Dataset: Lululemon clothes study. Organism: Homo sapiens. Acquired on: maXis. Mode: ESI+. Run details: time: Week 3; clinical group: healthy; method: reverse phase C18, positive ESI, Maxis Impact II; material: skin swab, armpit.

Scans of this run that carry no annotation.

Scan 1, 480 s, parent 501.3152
n | M/Z | rel. int.
:--- | :--- | :---
1 | 115.112 | 675
2 | 117.091 | 213
3 | 173.151 | 321
4 | 189.004 | 238
5 | 191.024 | 300
6 | 247.047 | 562
7 | 251.059 | 213
8 | 305.091 | 358
9 | 481.221 | 262
10 | 501.320 | 1000

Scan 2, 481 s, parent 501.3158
n | M/Z | rel. int.
:--- | :--- | :---
1 | 115.111 | 409
2 | 116.115 | 216
3 | 191.001 | 197
4 | 191.021 | 290
5 | 209.034 | 208
6 | 233.175 | 305
7 | 247.046 | 509
8 | 248.046 | 286
9 | 262.074 | 204
10 | 501.317 | 1000

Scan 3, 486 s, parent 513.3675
n | M/Z | rel. int.
:--- | :--- | :---
1 | 81.031 | 234
2 | 101.096 | 123
3 | 115.075 | 153
4 | 115.112 | 922
5 | 117.091 | 1000
6 | 173.154 | 936
7 | 174.157 | 160
8 | 175.132 | 654
9 | 231.194 | 330
10 | 233.175 | 446

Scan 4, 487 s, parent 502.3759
n | M/Z | rel. int.
:--- | :--- | :---
1 | 99.080 | 103
2 | 101.096 | 117
3 | 115.075 | 157
4 | 115.112 | 623
5 | 117.091 | 1000
6 | 118.094 | 95
7 | 173.153 | 384
8 | 175.132 | 805
9 | 233.174 | 380
10 | 291.216 | 101

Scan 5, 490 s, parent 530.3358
n | M/Z | rel. int.
:--- | :--- | :---
1 | 117.090 | 394
2 | 173.153 | 669
3 | 175.132 | 325
4 | 209.030 | 312
5 | 247.049 | 631
6 | 249.064 | 494
7 | 307.103 | 350
8 | 366.147 | 369
9 | 481.240 | 363
10 | 530.336 | 1000

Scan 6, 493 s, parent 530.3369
n | M/Z | rel. int.
:--- | :--- | :---
1 | 115.111 | 517
2 | 117.092 | 273
3 | 173.150 | 504
4 | 175.133 | 273
5 | 189.001 | 269
6 | 191.021 | 298
7 | 209.028 | 236
8 | 307.102 | 368
9 | 407.307 | 302
10 | 530.337 | 1000

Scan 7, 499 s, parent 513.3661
n | M/Z | rel. int.
:--- | :--- | :---
1 | 77.059 | 250
2 | 115.078 | 220
3 | 115.112 | 1000
4 | 115.145 | 202
5 | 117.072 | 226
6 | 117.091 | 815
7 | 173.150 | 619
8 | 175.129 | 524
9 | 233.174 | 643
10 | 291.219 | 214

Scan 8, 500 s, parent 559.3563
n | M/Z | rel. int.
:--- | :--- | :---
1 | 115.111 | 267
2 | 117.092 | 302
3 | 231.199 | 273
4 | 247.044 | 570
5 | 249.061 | 326
6 | 251.189 | 297
7 | 307.103 | 366
8 | 367.146 | 279
9 | 424.189 | 267
10 | 559.358 | 1000

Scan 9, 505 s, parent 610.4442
n | M/Z | rel. int.
:--- | :--- | :---
1 | 99.079 | 726
2 | 117.090 | 679
3 | 130.096 | 253
4 | 135.097 | 342
5 | 157.120 | 731
6 | 175.134 | 1000
7 | 215.165 | 295
8 | 233.175 | 263
9 | 273.207 | 205
10 | 465.338 | 279

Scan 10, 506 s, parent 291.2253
n | M/Z | rel. int.
:--- | :--- | :---
1 | 79.059 | 248
2 | 80.059 | 248
3 | 105.037 | 203
4 | 112.118 | 150
5 | 123.045 | 1000
6 | 124.049 | 128
7 | 124.109 | 83
8 | 141.052 | 263
9 | 169.200 | 98

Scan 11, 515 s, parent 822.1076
n | M/Z | rel. int.
:--- | :--- | :---
1 | 101.096 | 231
2 | 115.111 | 557
3 | 117.091 | 807
4 | 173.153 | 1000
5 | 174.157 | 140
6 | 175.131 | 678
7 | 231.195 | 192
8 | 233.173 | 425
9 | 291.216 | 233
10 | 349.258 | 194

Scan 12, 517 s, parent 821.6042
n | M/Z | rel. int.
:--- | :--- | :---
1 | 101.096 | 124
2 | 115.075 | 195
3 | 115.112 | 585
4 | 117.091 | 720
5 | 173.153 | 1000
6 | 175.133 | 461
7 | 231.195 | 271
8 | 233.174 | 422
9 | 291.216 | 211
10 | 349.256 | 137

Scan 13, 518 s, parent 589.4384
n | M/Z | rel. int.
:--- | :--- | :---
1 | 101.096 | 146
2 | 115.075 | 126
3 | 115.112 | 686
4 | 117.091 | 1000
5 | 118.095 | 113
6 | 159.138 | 89
7 | 173.153 | 636
8 | 175.133 | 680
9 | 233.174 | 366
10 | 291.217 | 212

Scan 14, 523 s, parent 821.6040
n | M/Z | rel. int.
:--- | :--- | :---
1 | 115.111 | 683
2 | 117.091 | 455
3 | 173.153 | 1000
4 | 175.131 | 467
5 | 231.197 | 344
6 | 233.177 | 375
7 | 233.210 | 121
8 | 291.217 | 372
9 | 349.259 | 144
10 | 523.384 | 179

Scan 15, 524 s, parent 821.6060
n | M/Z | rel. int.
:--- | :--- | :---
1 | 115.077 | 115
2 | 115.112 | 430
3 | 117.091 | 572
4 | 173.153 | 1000
5 | 175.133 | 550
6 | 231.196 | 274
7 | 233.174 | 389
8 | 291.211 | 149
9 | 349.254 | 132
10 | 407.304 | 129

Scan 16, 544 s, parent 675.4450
n | M/Z | rel. int.
:--- | :--- | :---
1 | 101.095 | 190
2 | 117.092 | 332
3 | 173.154 | 1000
4 | 175.132 | 250
5 | 191.024 | 353
6 | 231.193 | 266
7 | 233.174 | 223
8 | 291.212 | 299
9 | 307.105 | 326
10 | 349.258 | 207

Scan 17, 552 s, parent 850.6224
n | M/Z | rel. int.
:--- | :--- | :---
1 | 115.111 | 749
2 | 117.089 | 715
3 | 118.094 | 291
4 | 159.136 | 235
5 | 173.154 | 1000
6 | 174.155 | 279
7 | 231.199 | 235
8 | 233.169 | 296
9 | 234.176 | 207
10 | 291.217 | 643

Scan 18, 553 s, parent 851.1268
n | M/Z | rel. int.
:--- | :--- | :---
1 | 83.084 | 262
2 | 115.111 | 475
3 | 117.090 | 447
4 | 173.153 | 1000
5 | 174.155 | 369
6 | 175.132 | 787
7 | 231.193 | 305
8 | 233.175 | 312
9 | 291.215 | 319
10 | 523.389 | 333

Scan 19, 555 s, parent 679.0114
n | M/Z | rel. int.
:--- | :--- | :---
1 | 101.097 | 148
2 | 115.075 | 167
3 | 115.112 | 830
4 | 117.091 | 1000
5 | 173.153 | 803
6 | 175.134 | 645
7 | 231.195 | 193
8 | 233.174 | 416
9 | 291.216 | 158
10 | 349.257 | 155

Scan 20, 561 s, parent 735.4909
n | M/Z | rel. int.
:--- | :--- | :---
1 | 115.106 | 184
2 | 117.091 | 270
3 | 173.155 | 1000
4 | 175.132 | 411
5 | 176.135 | 260
6 | 231.195 | 357
7 | 233.172 | 270
8 | 347.138 | 211
9 | 733.483 | 313
10 | 735.494 | 449

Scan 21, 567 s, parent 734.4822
n | M/Z | rel. int.
:--- | :--- | :---
1 | 115.113 | 1000
2 | 117.093 | 490
3 | 118.089 | 317
4 | 173.153 | 692
5 | 174.155 | 519
6 | 231.191 | 461
7 | 233.178 | 461
8 | 249.220 | 567
9 | 290.257 | 356
10 | 724.513 | 346

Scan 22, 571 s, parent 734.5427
n | M/Z | rel. int.
:--- | :--- | :---
1 | 101.094 | 152
2 | 115.112 | 683
3 | 116.115 | 161
4 | 117.091 | 792
5 | 173.153 | 1000
6 | 174.154 | 158
7 | 175.133 | 887
8 | 231.194 | 243
9 | 233.174 | 376
10 | 291.215 | 295

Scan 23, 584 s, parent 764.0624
n | M/Z | rel. int.
:--- | :--- | :---
1 | 101.099 | 190
2 | 115.112 | 917
3 | 117.091 | 1000
4 | 159.137 | 165
5 | 173.153 | 955
6 | 175.134 | 435
7 | 176.134 | 185
8 | 231.197 | 275
9 | 233.174 | 514
10 | 291.214 | 291

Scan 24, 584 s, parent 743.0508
n | M/Z | rel. int.
:--- | :--- | :---
1 | 99.094 | 289
2 | 117.093 | 1000
3 | 118.096 | 273
4 | 173.155 | 562
5 | 174.145 | 413
6 | 185.135 | 298
7 | 231.189 | 413
8 | 231.210 | 256
9 | 356.775 | 273
10 | 429.283 | 273

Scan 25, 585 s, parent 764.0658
n | M/Z | rel. int.
:--- | :--- | :---
1 | 101.095 | 182
2 | 115.076 | 190
3 | 115.111 | 628
4 | 117.091 | 700
5 | 173.154 | 1000
6 | 174.155 | 238
7 | 175.133 | 380
8 | 231.194 | 318
9 | 233.176 | 382
10 | 465.344 | 194

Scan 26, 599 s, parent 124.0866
n | M/Z | rel. int.
:--- | :--- | :---
1 | 93.955 | 256
2 | 124.086 | 1000

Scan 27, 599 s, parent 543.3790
n | M/Z | rel. int.
:--- | :--- | :---
1 | 81.032 | 420
2 | 115.111 | 728
3 | 117.090 | 1000
4 | 118.094 | 375
5 | 173.154 | 428
6 | 175.131 | 812
7 | 203.107 | 348
8 | 214.149 | 263
9 | 233.177 | 406
10 | 289.235 | 322

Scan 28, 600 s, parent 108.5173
n | M/Z | rel. int.
:--- | :--- | :---
1 | 74.941 | 408
2 | 87.008 | 434
3 | 88.007 | 1000
4 | 89.954 | 368
5 | 92.948 | 382
6 | 97.015 | 566
7 | 98.013 | 395
8 | 100.014 | 395
9 | 102.949 | 368
10 | 106.017 | 513

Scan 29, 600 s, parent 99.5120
n | M/Z | rel. int.
:--- | :--- | :---
1 | 74.935 | 263
2 | 81.009 | 408
3 | 86.943 | 303
4 | 88.008 | 974
5 | 88.026 | 579
6 | 89.005 | 605
7 | 92.948 | 316
8 | 97.008 | 1000
9 | 97.026 | 382
10 | 98.007 | 395
